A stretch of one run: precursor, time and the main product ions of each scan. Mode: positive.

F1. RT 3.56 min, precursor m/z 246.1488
237.1433;100  228.1383;71  246.1482;57  219.1344;18  210.1321;18  201.1291;16  174.1029;13  184.0293;11  166.0175;11  165.0334;10  183.1069;9  148.0073;9  215.1350;8  183.0430;7  193.0982;7  192.1154;6  196.1049;5  142.0695;5  229.1405;5  151.0740;5  224.1403;4  187.1020;4  109.0757;4  100.1116;4  238.1462;4  202.0376;3  133.0605;3  135.0618;3

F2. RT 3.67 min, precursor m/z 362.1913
362.1916;100  133.0864;16  251.0867;15  321.6700;14  359.6784;14

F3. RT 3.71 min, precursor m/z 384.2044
384.2033;100  381.6989;12  89.0591;6  233.0709;6  133.0862;6  196.0826;5  277.0907;4  234.0666;4

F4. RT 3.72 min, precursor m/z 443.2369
443.2362;100  440.2269;18  437.2384;9  440.7337;9  418.2171;8  361.1944;7  317.1572;7  305.1636;6

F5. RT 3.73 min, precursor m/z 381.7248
277.0928;100  359.1824;81  89.0588;65  233.0688;53  133.0859;51  177.1150;40

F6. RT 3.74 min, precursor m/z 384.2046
384.2025;100

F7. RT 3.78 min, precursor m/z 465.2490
465.2502;100  463.3205;21  462.2412;18  462.7408;10  463.2471;8  393.2084;6  89.0609;6  440.2335;6  405.2047;5  207.0605;5

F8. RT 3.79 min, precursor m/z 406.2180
406.2183;100  89.0600;14

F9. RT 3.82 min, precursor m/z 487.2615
487.2621;100  484.2514;12  484.7540;8  485.2676;6  462.2395;5  89.0605;4  349.1842;4  393.2085;3  484.8352;3  485.3336;2

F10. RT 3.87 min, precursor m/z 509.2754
509.2740;100  506.2683;10  506.7713;7  133.0861;4  481.2649;3  89.0615;3  507.2677;2  449.2371;2  437.2373;2  222.1349;2

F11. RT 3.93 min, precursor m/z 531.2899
531.2873;100  449.2381;5  89.0566;4  528.2808;4

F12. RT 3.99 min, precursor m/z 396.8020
114.0920;100  209.1654;29  228.1599;15  322.2487;15  226.1908;14  227.1729;10  339.2783;9  96.0800;8  210.1691;8  340.2600;6  341.2474;4  113.1053;3  187.1337;3  323.2318;3

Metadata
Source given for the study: Marine Sediment
Acquired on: impact
This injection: extract: 50% methanol; method: C18 RP-UHPLC, positive mode, Bruker maXis Impact; material: marine reef sediment
Dataset: SEED Sediment Samples Dec 2018
